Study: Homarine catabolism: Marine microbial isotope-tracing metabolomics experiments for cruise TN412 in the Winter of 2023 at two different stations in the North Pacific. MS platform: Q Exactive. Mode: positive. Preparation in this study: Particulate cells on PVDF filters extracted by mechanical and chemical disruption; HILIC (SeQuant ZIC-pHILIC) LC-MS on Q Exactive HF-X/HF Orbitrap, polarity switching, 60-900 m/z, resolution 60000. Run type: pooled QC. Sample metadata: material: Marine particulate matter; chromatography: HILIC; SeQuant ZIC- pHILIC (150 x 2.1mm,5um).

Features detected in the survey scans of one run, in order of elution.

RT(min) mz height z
10.73 250.129 3.1e4 -
10.73 111.067 2.9e4 -
10.76 165.058 4.0e4 -
10.78 166.053 8.5e4 -
10.78 151.042 4.3e4 -
10.81 60.064 1.1e5 -
10.81 195.076 6.6e4 -
10.81 255.107 6.0e4 -
10.82 272.134 1.0e5 -
10.82 94.546 6.7e4 -
10.82 183.087 5.5e4 -
10.84 203.097 1.2e5 -
10.84 113.109 9.9e4 -
10.84 176.092 7.7e4 -
10.84 202.094 3.4e4 -
10.84 116.017 2.9e4 -
10.85 266.160 4.4e4 -
10.88 159.076 1.0e5 -
10.88 149.063 8.5e4 -
10.88 87.045 3.5e4 -
10.92 114.128 5.0e4 -
10.93 113.109 1.0e5 -
10.93 213.094 4.9e4 -
10.93 210.076 3.4e4 -
10.95 104.071 3.1e5 -
10.96 97.076 3.1e5 -
10.96 140.082 2.3e5 -
10.96 110.072 2.1e5 -
10.96 137.082 1.7e5 -
10.96 122.071 1.6e5 -
10.96 85.077 1.4e5 -
10.96 117.066 1.2e5 -
10.96 95.061 1.2e5 -
10.96 87.092 1.1e5 -
10.96 126.066 8.4e4 -
10.96 165.114 7.4e4 -
10.96 168.961 3.2e4 -
10.99 156.032 7.2e4 -
10.99 265.177 5.9e4 -
11.01 90.055 1.4e5 -
11.01 95.050 9.6e4 -
11.01 289.139 6.0e4 -
11.01 741.565 2.9e4 -
11.02 114.092 2.9e5 -
11.04 190.144 3.5e4 -
11.04 507.045 3.0e4 -
11.04 170.010 2.9e4 -
11.06 73.077 2.7e5 -
11.06 110.072 2.0e5 -
11.06 97.077 1.8e5 -
11.06 122.071 1.5e5 -
11.06 140.082 1.5e5 -
11.06 135.047 1.1e5 -
11.06 126.066 6.8e4 -
11.06 166.098 6.6e4 -
11.06 134.081 5.3e4 -
11.06 718.023 4.3e4 -
11.06 720.020 4.0e4 -
11.06 142.004 3.6e4 -
11.06 215.088 3.4e4 -
11.07 247.058 2.2e5 1
11.07 158.981 3.7e4 -
11.07 108.081 2.9e4 -
11.10 98.985 6.1e4 -
11.12 205.986 4.0e4 -
11.12 90.061 3.4e4 -
11.13 168.090 2.4e5 -
11.13 557.053 9.5e4 -
11.13 162.076 7.7e4 -
11.13 168.096 6.6e4 -
11.13 821.069 5.3e4 -
11.13 164.077 4.5e4 -
11.15 104.074 1.2e5 -
11.15 151.083 9.3e4 -
11.15 473.554 9.3e4 -
11.15 471.557 8.5e4 -
11.15 167.087 5.8e4 -
11.15 232.044 5.6e4 -
11.15 122.085 4.0e4 -
11.15 601.069 3.6e4 -
11.15 189.123 3.5e4 -
11.15 523.561 2.9e4 -
11.16 604.065 1.1e5 -
11.16 113.110 1.0e5 -
11.16 394.049 7.8e4 -
11.16 310.550 7.1e4 -
11.16 230.047 5.5e4 -
11.18 112.087 1.4e5 -
11.18 101.071 1.2e5 -
11.18 192.123 1.1e5 -
11.18 97.076 1.0e5 -
11.18 289.041 1.0e5 -
11.18 140.082 6.4e4 -
11.18 123.067 4.6e4 -
11.18 128.983 3.4e4 -
11.18 117.066 3.0e4 -
11.20 422.548 4.2e4 -
11.21 283.050 3.3e5 -
11.21 442.060 3.1e5 -
11.21 389.056 1.6e5 -
